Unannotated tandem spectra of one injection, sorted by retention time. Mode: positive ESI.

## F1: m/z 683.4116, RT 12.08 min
**Medium** 285.179	551.198	674.733
**Large** 150.125	158.966	173.074	178.129	226.950	229.099	310.367	319.228	345.015	348.791	362.929	373.077	375.210	396.412	401.962	413.125	429.090	430.913	468.514	480.997	497.941	524.835	557.354	566.907	613.456	614.346	619.524	640.390	665.379	679.459	681.373	681.544	681.771

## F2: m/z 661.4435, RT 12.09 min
**Medium** 150.137	156.138	158.961	177.081	221.110	225.075	273.144	331.177	350.067	430.909	437.100	453.891	477.242	490.862	512.135	617.445	619.445	657.967	658.303
**Large** 179.072	207.063	226.953	242.921	256.967	265.960	362.933	378.215	408.266	456.826	460.917	549.344	629.399	635.083	639.061	658.374	659.370

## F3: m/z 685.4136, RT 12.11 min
**Small** 120.095	122.094	129.058	141.083	159.970	174.078	175.109	197.976	199.090	216.919	226.951	242.921	252.877	257.103	265.132	278.082	282.316	283.279	299.081	333.204	352.790	353.085	362.924	378.895	430.913	459.184	465.804	498.913	515.205	592.649	613.349	614.341	614.407	682.391	682.435
**Large** 683.433

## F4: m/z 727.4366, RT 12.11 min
**Small** 129.988	158.964	200.944	209.039	219.173	252.872	269.214	291.123	323.050	325.028	352.910	362.925	363.902	385.021	395.156	420.898	456.795	459.018	469.328	481.874	522.894	524.843	576.742	601.430	629.029	632.958	657.364	694.454	695.451	711.612	724.462	725.431	725.778
**Medium** 686.438	687.445
**Large** 685.432

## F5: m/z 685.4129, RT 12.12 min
**Small** 155.073	158.966	178.127	209.021	221.101	230.127	264.155	265.959	294.952	362.925	380.124	396.938	397.743	405.355	467.338	543.005	598.398	641.245	647.250	652.917	665.460	681.234	681.437	682.426	683.529	683.643
**Medium** 226.953
**Large** 683.435

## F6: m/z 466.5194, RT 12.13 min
**Medium** 111.039	129.987	133.099	140.142	158.960	243.287	252.874	266.956	298.022	299.088	311.278	332.961	347.187	362.917	383.174	399.205	401.945	430.912	434.412	463.072	463.496	464.290	464.405	464.435
**Large** 226.947	231.100	265.959	463.283	463.781	464.522	464.781

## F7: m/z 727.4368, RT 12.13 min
**Small** 226.949	354.893	362.917	455.137	657.369	662.465	685.547	687.444	725.405	725.463
**Large** 685.436	686.437

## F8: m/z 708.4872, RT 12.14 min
**Small** 175.132	179.075	225.070	243.940	261.081	265.963	294.941	384.151	397.196	430.915	431.926	432.924	439.203	447.902	456.842	469.921	497.269	501.971	577.497	640.419	704.802	705.128	705.507	705.795	706.123	706.481
**Medium** 226.949	495.266	496.269	551.331	552.331	607.392	608.384	664.455	665.458
**Large** 663.449

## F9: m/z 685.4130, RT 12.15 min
**Small** 158.964	198.997	204.099	226.953	227.004	235.135	295.143	311.305	329.875	331.173	362.921	363.935	397.224	430.914	447.914	461.028	528.845	616.323	619.421	641.014	651.414	681.526	682.454	683.308
**Large** 683.432

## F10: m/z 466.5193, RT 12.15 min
**Small** 151.150	195.025	199.123	242.295	244.963	266.170	270.319	286.033	296.283	318.326	333.968	362.139	366.164	451.207	464.364
**Medium** 129.989	226.950	243.294	262.137	265.959	295.092	395.224	401.946	458.289	463.141	463.284	464.280	464.518	464.789
**Large** 463.779

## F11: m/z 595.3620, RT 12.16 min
**Medium** 129.989	156.070	158.956	217.105	235.144	243.118	254.283	256.970	258.894	282.315	320.858	323.963	329.336	354.905	361.163	362.925	377.085	392.885	469.234	479.191	492.542	495.559	506.561	510.281	523.313	526.299	530.700	538.628	547.243	558.563	561.863	576.623	592.926	593.357	593.837
**Large** 525.290

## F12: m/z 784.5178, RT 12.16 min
**Small** 106.064	122.116	124.081	124.106	158.963	178.985	200.116	239.962	242.928	265.973	272.204	294.942	320.873	355.280	372.977	379.911	468.979	495.249	498.903	527.377	543.094	582.866	582.981	583.878	601.924	613.333	718.622	781.225	781.528	781.742	781.804	782.541
**Medium** 123.098	226.952	430.914
**Large** 122.096

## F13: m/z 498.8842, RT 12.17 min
**Small** 90.978	111.119	149.095	189.053	200.099	227.953	227.980	228.957	262.128	293.986	294.937	318.869	325.057	333.107	355.175	362.893	362.927	363.659	363.930	384.888	430.911	431.915	455.308	464.521	468.294	495.577	496.297	496.348	497.262	497.372
**Medium** 158.964
**Large** 226.952

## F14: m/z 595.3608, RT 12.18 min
**Medium** 113.136	183.095	217.104	218.926	231.097	256.268	256.291	259.006	265.969	269.335	284.322	294.936	296.329	313.332	315.170	321.879	326.346	347.178	430.907	434.325	442.332	461.041	464.525	473.312	500.213	509.276	520.578	521.580	534.825	547.259	592.349	593.337
**Large** 158.962	226.956	525.286	526.298

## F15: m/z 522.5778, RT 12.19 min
**Medium** 122.097	158.960	184.893	207.135	217.157	254.110	270.309	282.962	289.086	296.348	300.132	366.180	388.853	393.126	424.241	454.031	455.313	458.924	473.844	485.418	492.556	503.300	518.341	519.342	519.575	520.277	520.561	520.826
**Large** 239.161	282.326	284.920	313.132	389.866	456.319	485.384	520.595

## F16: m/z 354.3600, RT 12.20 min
**Large** 93.094	117.107	174.914	187.058	205.107	249.104	285.142	286.989	287.077	292.282	322.315	336.260	336.354	340.307	341.181	346.769

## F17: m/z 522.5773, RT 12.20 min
**Medium** 182.893	226.946	228.238	241.271	268.298	330.844	353.198	355.265	447.752	453.189	455.240	464.531	466.531	479.318	480.539	483.346	485.296	485.748	507.534	519.334	519.464	520.336	520.477	520.567
**Large** 183.103	184.888	185.074	209.845	215.089	256.147	455.308	456.315	486.288	490.818	519.821	520.524

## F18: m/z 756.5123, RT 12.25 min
**Medium** 159.133	176.140	184.071	195.223	216.928	228.136	245.106	270.984	284.124	284.805	285.965	294.936	303.145	317.169	321.155	402.924	416.960	430.910	433.794	452.980	467.541	472.264	489.527	498.905	566.888	644.408	670.563	687.464	727.508	728.802	732.492	752.523
**Large** 226.949	320.152	584.386	696.517

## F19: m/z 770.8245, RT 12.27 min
**Small** 106.947	108.059	129.993	158.962	227.953	228.958	259.015	263.127	267.181	270.970	294.935	309.988	325.056	430.910	431.927	494.032	496.818	497.292	499.915	500.350	566.884	566.982	567.883	577.406	585.583	598.340	636.886	701.393	703.865	766.574	767.506
**Medium** 498.902	634.877	702.864
**Large** 226.952	362.928

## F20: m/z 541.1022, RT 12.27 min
**Medium** 129.987	130.998	158.961	191.113	197.230	197.971	209.038	254.284	282.319	285.299	299.060	301.053	304.894	346.969	363.162	384.966	386.142	399.225	406.149	454.165	458.954	482.538	502.547	505.097	507.098	507.305	508.300	508.546	509.534	520.572	539.319	539.587
**Large** 265.961	537.576	538.583	539.280

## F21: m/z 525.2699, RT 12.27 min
**Medium** 114.987	123.115	184.884	218.917	249.164	265.132	269.979	270.313	274.876	282.309	301.163	323.211	354.088	357.150	361.866	362.931	388.857	389.874	390.223	393.209	395.196	405.969	455.316	459.022	464.522	465.516	471.210	483.364	485.386	492.790	523.304
**Large** 226.952	522.589	523.522	523.597

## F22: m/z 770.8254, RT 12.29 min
**Small** 129.986	159.964	224.936	227.950	230.987	262.117	268.290	295.977	305.257	320.864	333.948	335.178	363.931	401.930	412.986	423.944	469.857	472.907	489.908	495.243	499.890	500.903	508.267	621.850	634.873	635.888	764.944	767.552	768.835
**Medium** 158.962	362.921	430.912	498.899	566.882	702.858
**Large** 226.951

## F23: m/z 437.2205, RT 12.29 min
**Medium** 435.279
**Large** 165.015	184.886	233.085	252.880	265.965	270.973	284.240	371.155	399.236	434.211	434.279	435.162	435.215	435.317

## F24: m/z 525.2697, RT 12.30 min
**Small** 256.261	311.312	345.179	382.011	392.076	436.486	455.314	456.313	478.502	480.506	523.384
**Medium** 155.067	184.888	199.170	226.943	254.280	320.811	324.005	324.901	382.186	390.265	430.917	455.268	456.347	466.520	468.236	483.369	484.356	492.293	508.064	522.262	522.428	523.300	523.432	523.601
**Large** 522.598

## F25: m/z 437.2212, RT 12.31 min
**Medium** 129.986	169.189	220.124	221.073	226.955	237.971	300.996	301.203	301.258	304.965	320.853	329.096	329.234	367.094	371.202	375.254	378.243	388.859	392.272	409.020	435.268
**Large** 371.170	434.291	435.214	435.300

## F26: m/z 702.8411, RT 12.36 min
**Small** 133.991	158.983	160.968	187.873	226.749	226.989	227.955	228.957	266.960	286.817	294.943	300.987	312.298	363.929	364.073	431.915	434.964	466.535	499.901	566.504	567.864	569.302	639.421	696.843	699.593	699.660	700.454
**Medium** 158.962	362.926	498.902	566.888
**Large** 226.952	430.914

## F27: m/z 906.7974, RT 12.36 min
**Small** 158.967	232.157	265.958	283.260	301.215	311.303	324.899	352.895	364.001	396.418	397.417	401.938	430.916	431.914	437.175	441.289	469.936	483.409	498.903	522.262	566.890	567.908	702.859	703.864	763.864	809.848	838.834	843.507	877.836	902.671	904.566
**Medium** 362.929	634.872	770.849	903.561
**Large** 226.951

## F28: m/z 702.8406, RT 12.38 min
**Small** 156.038	175.093	195.098	227.954	251.084	265.961	294.942	311.191	338.196	363.929	368.877	370.243	401.930	418.030	432.928	469.923	481.333	499.903	500.908	501.991	530.540	531.503	566.938	617.386	624.358	634.877	639.397	699.402	700.403
**Medium** 158.965	362.927	431.915	498.901	566.890
**Large** 226.951	430.914

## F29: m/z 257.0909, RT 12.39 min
**Large** 177.108	191.058	225.123	239.151	255.212

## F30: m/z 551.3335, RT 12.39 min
**Small** 129.051	130.987	164.921	170.095	214.153	226.957	227.125	235.129	254.281	255.285	256.262	277.098	279.182	282.304	284.104	284.294	287.145	298.345	299.350	303.149	413.878	464.509	464.539	483.274	485.994	507.951	510.340	510.551	548.576	548.626	548.855	549.220	549.336
**Medium** 481.256
**Large** 508.545	509.549

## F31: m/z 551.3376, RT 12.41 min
**Small** 115.032	122.094	156.075	186.082	214.062	226.960	243.938	254.281	256.263	265.969	270.876	295.137	315.170	331.181	354.414	365.164	366.389	377.182	447.264	472.351	481.268	482.260	482.529	485.783	503.239	510.544	516.770	548.349	548.580	549.352	549.783
**Medium** 509.548
**Large** 508.544

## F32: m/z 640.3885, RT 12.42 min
**Medium** 123.115	126.062	158.962	171.059	199.022	234.022	243.123	244.932	265.071	265.992	300.966	300.991	325.254	362.921	364.939	365.300	390.920	393.256	402.800	430.911	431.824	524.612	569.314	570.305	575.428	591.381	599.246	608.351	618.414	623.403	627.453	636.724
**Large** 108.078	226.952	283.257	311.300

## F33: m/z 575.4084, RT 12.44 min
**Medium** 157.086	158.967	214.112	240.276	287.076	287.140	304.887	305.283	310.906	325.196	332.141	340.934	351.179	351.233	352.222	362.934	406.145	430.898	441.293	445.241	463.762	464.308	492.555	496.445	500.399	513.508	530.511	530.553	531.528	534.548	536.574	556.610	573.428	573.592
**Large** 463.300

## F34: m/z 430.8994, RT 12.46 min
**Small** 148.064	149.029	165.102	185.887	227.955	227.983	231.079	273.130	294.943	295.017	303.062	310.279	311.296	374.250	428.221	428.260	428.732	429.164	429.206	429.260	429.313	429.371
**Medium** 158.964
**Large** 226.952

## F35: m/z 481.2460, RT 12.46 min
**Medium** 150.020	173.071	175.952	226.958	227.745	242.924	243.119	247.242	255.915	256.947	278.211	309.109	343.036	344.907	347.885	358.117	362.192	362.654	363.181	439.265	442.299	442.332	446.779	450.906	478.294	478.528	479.017	479.287	479.422	479.548
**Large** 441.293	479.256

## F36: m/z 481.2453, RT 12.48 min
**Medium** 110.031	136.021	175.109	221.139	226.954	242.850	243.936	276.948	315.181	326.209	363.170	412.034	427.225	436.492	442.297	478.276	478.492	479.211	479.300	479.535
**Large** 441.297

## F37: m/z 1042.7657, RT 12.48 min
**Small** 173.076	200.972	265.957	294.942	329.253	401.926	432.929	464.980	498.907	508.537	509.537	531.534	539.621	566.883	634.873	676.874	711.809	734.821	741.882	770.851	771.852	777.214	907.834	908.821	930.825	974.794	980.383	1019.781
**Medium** 158.965	363.928	430.914	536.581	838.847	906.815
**Large** 226.951	362.924

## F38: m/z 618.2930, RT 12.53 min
**Small** 108.077	122.095	192.996	254.051	273.059	276.996	287.095	299.019	299.083	300.011	319.050	321.861	334.054	336.057	421.170	430.910	442.853	456.831	524.206	546.978	562.223	563.238	573.379	580.268	615.322
**Medium** 316.048	317.045	522.209	523.205	578.269
**Large** 315.046	333.056	335.053	521.204	577.267	579.261

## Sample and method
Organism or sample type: Cyanobacteria
Instrument: maXis
Preparation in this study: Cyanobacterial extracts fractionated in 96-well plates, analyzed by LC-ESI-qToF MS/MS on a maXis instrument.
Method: LC-ESI-qToF MS/MS, maXis
Dataset: Cyanobacteria
